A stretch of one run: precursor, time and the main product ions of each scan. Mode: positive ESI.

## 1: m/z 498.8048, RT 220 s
top (70-100%): 498.8038 | high (30-70%): 202.1057; 203.0708; 320.1439 | mid (10-30%): 197.0740; 216.1175; 246.1506; 258.9955; 391.7458; 440.2641

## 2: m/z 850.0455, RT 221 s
top (70-100%): 808.0044 | mid (10-30%): 563.9670; 850.0496 | low (0-10%): 127.1262; 212.9140; 236.9656; 319.9329; 625.3036; 809.0114; 837.3661

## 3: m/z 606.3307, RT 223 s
top (70-100%): 606.3362 | high (30-70%): 86.0951 | mid (10-30%): 130.0658; 132.1021; 137.0844; 207.1182; 371.0070; 407.2485; 461.1485; 532.2889

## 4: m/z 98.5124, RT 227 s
top (70-100%): 87.0043 | high (30-70%): 96.0090 | mid (10-30%): 78.0034; 85.9333; 96.0320 | low (0-10%): 82.9962; 88.0213

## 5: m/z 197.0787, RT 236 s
top (70-100%): 197.0779 | mid (10-30%): 135.1230; 156.1381 | low (0-10%): 86.0974; 93.0677; 113.0538; 136.0763; 169.0155; 177.9941; 183.1500

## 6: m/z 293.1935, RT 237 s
top (70-100%): 220.1341 | high (30-70%): 211.1282; 230.1067; 248.1164 | mid (10-30%): 156.1353; 181.0909; 202.1306; 212.0930; 212.1630; 249.1604

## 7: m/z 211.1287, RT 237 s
top (70-100%): 149.0597 | high (30-70%): 105.0344 | mid (10-30%): 106.0362; 211.1297 | low (0-10%): 84.9598; 127.0002; 144.0974; 174.9589; 186.0715; 190.0855

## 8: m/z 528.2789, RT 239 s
top (70-100%): 86.0965 | mid (10-30%): 132.1005; 159.0928; 166.0596; 245.1845; 251.1535; 397.1934 | low (0-10%): 234.1264; 246.1904; 324.1495

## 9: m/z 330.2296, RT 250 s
top (70-100%): 241.0982; 301.1199 | high (30-70%): 229.0967; 283.1063 | mid (10-30%): 197.0725; 211.0871; 212.0926; 227.1147; 240.0897; 255.1125

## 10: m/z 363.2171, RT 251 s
top (70-100%): 363.2127 | high (30-70%): 252.0383 | mid (10-30%): 84.0802; 86.0958; 147.0808; 147.1161; 163.1132; 193.1391; 229.1214; 299.0136

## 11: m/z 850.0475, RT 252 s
top (70-100%): 807.9941 | mid (10-30%): 227.9303; 299.1350; 399.9505; 530.2338; 657.9047; 675.9875; 689.4410; 732.9923 | low (0-10%): 182.1316

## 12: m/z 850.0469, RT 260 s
top (70-100%): 807.9982 | high (30-70%): 809.0066 | mid (10-30%): 175.9918; 203.0648; 285.0245; 410.9661; 479.0089; 734.9270; 778.7372; 835.4198

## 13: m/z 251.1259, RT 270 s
top (70-100%): 251.1281 | mid (10-30%): 83.9699; 97.0993; 111.0468; 133.0654; 159.0799; 167.0651; 173.1083; 205.1951; 209.1332

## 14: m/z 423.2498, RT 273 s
top (70-100%): 363.2155 | mid (10-30%): 364.2201; 403.2172 | low (0-10%): 121.0637; 123.0751; 171.1191; 187.1105; 248.0425; 328.1999; 385.2008

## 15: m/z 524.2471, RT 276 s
top (70-100%): 348.2198 | mid (10-30%): 102.0909; 123.0475; 349.2227 | low (0-10%): 196.0949; 301.1519; 305.0416; 348.1599; 395.4773; 408.1031

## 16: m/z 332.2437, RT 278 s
top (70-100%): 332.2394 | high (30-70%): 85.0275 | mid (10-30%): 131.0838; 144.0828; 146.0560; 153.1291; 217.0960; 273.1657 | low (0-10%): 145.0828; 189.0773

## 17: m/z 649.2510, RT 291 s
top (70-100%): 325.1228 | high (30-70%): 299.1383; 301.1186; 631.2484; 649.2528 | mid (10-30%): 251.0838; 254.1238; 255.1129; 283.1062; 297.1228

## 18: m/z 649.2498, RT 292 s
top (70-100%): 325.1180 | high (30-70%): 255.1140; 299.1401; 301.1191; 616.2511; 631.2441; 649.2454 | mid (10-30%): 281.1268; 326.1216; 408.2616

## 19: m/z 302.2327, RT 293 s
top (70-100%): 302.2305 | high (30-70%): 85.0285 | mid (10-30%): 151.0760; 243.1626 | low (0-10%): 86.0303; 133.0673; 140.0728; 214.0801; 265.0930; 281.0387

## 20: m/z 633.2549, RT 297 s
top (70-100%): 633.2621 | high (30-70%): 255.1149 | mid (10-30%): 172.0759; 173.0763; 174.0886; 175.0935; 184.0753; 225.0988; 297.1322; 345.1472

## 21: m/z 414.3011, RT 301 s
top (70-100%): 414.3065 | high (30-70%): 412.2118 | mid (10-30%): 134.1016; 165.1077; 167.0695; 191.1461; 204.0491; 207.1216; 324.1461; 339.2684

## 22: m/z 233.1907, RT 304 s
top (70-100%): 233.1915 | mid (10-30%): 217.1575 | low (0-10%): 133.1040; 159.0816; 161.0627; 161.0968; 177.0341; 190.9844; 215.1033; 231.1346

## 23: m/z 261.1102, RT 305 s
top (70-100%): 261.1113 | mid (10-30%): 107.0877; 123.0844; 197.0855 | low (0-10%): 183.9824; 205.0175; 205.0764; 221.1167; 225.1840; 257.1023

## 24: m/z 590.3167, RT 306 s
top (70-100%): 278.2487 | high (30-70%): 572.3058 | mid (10-30%): 266.2485; 279.2501; 366.2580; 396.2765; 573.3126 | low (0-10%): 267.2488; 378.2646; 454.2739

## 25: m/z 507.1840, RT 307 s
top (70-100%): 443.1401 | high (30-70%): 136.9218 | mid (10-30%): 195.9623; 329.2093; 343.1358; 363.1831; 423.0919; 425.1309; 444.1422; 466.1581

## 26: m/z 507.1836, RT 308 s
top (70-100%): 443.1418 | high (30-70%): 136.9206 | mid (10-30%): 113.9639; 195.9557; 309.1562; 327.1659; 425.1291; 441.1004; 444.1427; 484.1699

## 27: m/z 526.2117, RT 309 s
top (70-100%): 443.1392 | high (30-70%): 136.9212 | mid (10-30%): 154.9341; 327.1644; 363.1971; 425.1324; 444.1370; 502.1836 | low (0-10%): 335.2693; 485.1956

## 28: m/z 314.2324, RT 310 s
top (70-100%): 85.0290; 314.2349 | high (30-70%): 255.1133; 287.1395 | mid (10-30%): 97.0665; 153.1256; 183.0935; 227.1168; 269.1288; 297.1284

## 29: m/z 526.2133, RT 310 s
top (70-100%): 443.1429 | high (30-70%): 425.1244 | mid (10-30%): 136.9223; 154.9296; 172.9438; 195.9577; 253.1943; 345.1753; 461.1551; 484.1742

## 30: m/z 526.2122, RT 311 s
top (70-100%): 443.1473 | high (30-70%): 425.1276 | mid (10-30%): 154.9325; 190.9536; 335.2381; 407.1270; 461.1582; 462.1574; 484.1760; 502.1895

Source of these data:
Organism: Homo sapiens
Acquired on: maXis 4G
Preparation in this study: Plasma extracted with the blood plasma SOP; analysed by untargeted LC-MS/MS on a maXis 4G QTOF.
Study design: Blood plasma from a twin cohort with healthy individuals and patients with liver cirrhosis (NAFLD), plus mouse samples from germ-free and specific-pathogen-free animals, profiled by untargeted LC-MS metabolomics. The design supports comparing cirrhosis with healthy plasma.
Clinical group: healthy
Material: blood plasma
Title: Nobel twin study blood plasma
Tags: blood, serum, twins, NAFLD, Cirrhosis
